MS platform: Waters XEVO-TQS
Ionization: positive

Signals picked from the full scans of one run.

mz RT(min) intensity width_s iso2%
759.147 6.54 3.6e7 223 -
759.787 6.54 3.3e7 213 -
759.403 6.54 3.3e7 197 -
761.259 6.54 1.4e7 232 -
761.323 6.54 1.3e7 181 -
758.315 6.56 4.2e7 202 -
758.251 6.56 4.0e7 206 -
758.635 6.56 3.6e7 205 -
760.363 6.56 2.4e7 214 -
760.491 6.56 2.1e7 194 -
750.570 6.56 2.1e7 309 -
832.178 6.56 1.3e7 68 -
758.571 6.58 3.8e7 210 -
757.483 6.58 3.5e7 204 -
759.531 6.58 3.1e7 206 -
758.187 6.60 4.6e7 205 -
757.547 6.60 4.0e7 205 -
758.827 6.60 3.9e7 216 -
759.083 6.60 3.7e7 198 -
759.723 6.60 3.3e7 212 -
759.595 6.60 3.1e7 213 -
757.419 6.60 2.7e7 207 -
761.195 6.60 1.5e7 217 -
760.939 6.61 1.9e7 193 -
759.467 6.65 3.0e7 210 -
760.043 6.67 3.2e7 207 -
760.427 6.67 2.2e7 218 -
178.806 6.67 1.7e7 235 -
832.370 6.67 1.3e7 99 -
761.131 6.69 1.6e7 220 -
179.062 6.72 1.9e7 229 -
686.627 6.81 1.2e7 89 -
759.915 6.83 3.3e7 219 -
760.171 6.83 3.2e7 207 -
760.235 6.83 2.8e7 208 -
751.274 6.83 2.0e7 283 -
760.811 6.84 1.8e7 221 -
760.683 6.84 1.8e7 213 -
178.678 6.84 1.5e7 230 -
750.826 6.90 2.5e7 322 -
761.387 6.93 1.2e7 96 -
752.106 6.95 1.2e7 214 -
751.082 6.97 2.5e7 287 -
750.890 6.99 2.7e7 202 -
178.614 6.99 1.4e7 119 -
179.318 6.99 1.2e7 81 -
178.934 7.00 1.8e7 232 -
402.035 7.00 1.2e7 173 -
751.594 7.02 1.4e7 246 -
750.634 7.04 2.2e7 345 -
750.954 7.06 2.7e7 330 -
178.742 7.13 1.7e7 243 -
751.146 7.16 2.4e7 292 -
751.466 7.16 1.7e7 251 -
179.126 7.20 1.9e7 207 -
178.870 7.20 1.9e7 232 -
751.338 7.20 1.8e7 260 -
179.190 7.20 1.8e7 210 -
180.727 7.20 1.3e7 43 -
751.658 7.21 1.5e7 164 -
179.254 7.27 1.6e7 238 -
751.850 7.30 1.5e7 238 -
751.978 7.32 1.4e7 230 -
750.442 7.36 1.6e7 219 -
751.530 7.36 1.4e7 252 -
751.914 7.36 1.4e7 231 -
750.506 7.43 2.0e7 261 -
752.042 7.44 1.4e7 211 -
753.898 7.46 1.3e7 122 -
117.985 7.48 1.9e7 225 -
117.793 7.48 1.6e7 184 -
117.729 7.48 1.2e7 149 -
118.113 7.50 1.8e7 187 -
117.921 7.50 1.8e7 206 -
118.369 7.50 1.2e7 138 -
751.018 7.51 2.6e7 300 -
750.698 7.51 2.5e7 278 -
751.210 7.51 2.2e7 311 -
118.177 7.51 1.8e7 208 -
750.378 7.51 1.2e7 125 -
750.762 7.53 2.7e7 274 -
117.857 7.53 1.6e7 186 -
150.189 7.53 1.4e7 109 -
118.049 7.55 1.9e7 228 -
751.402 7.57 1.8e7 277 -
751.786 7.58 1.4e7 236 -
751.722 7.58 1.3e7 211 -
179.062 7.78 1.7e7 111 -
118.241 7.81 1.7e7 218 -
710.246 7.81 1.4e7 236 -
710.310 7.90 1.4e7 153 -
666.400 7.90 1.4e7 113 -
490.181 7.92 1.6e7 200 -
666.208 7.94 1.5e7 162 -
118.305 7.99 1.5e7 189 -
709.925 8.03 1.4e7 153 -
489.925 8.03 1.3e7 176 -
665.824 8.04 1.3e7 128 -
622.170 8.06 1.7e7 216 -
621.914 8.06 1.4e7 195 -
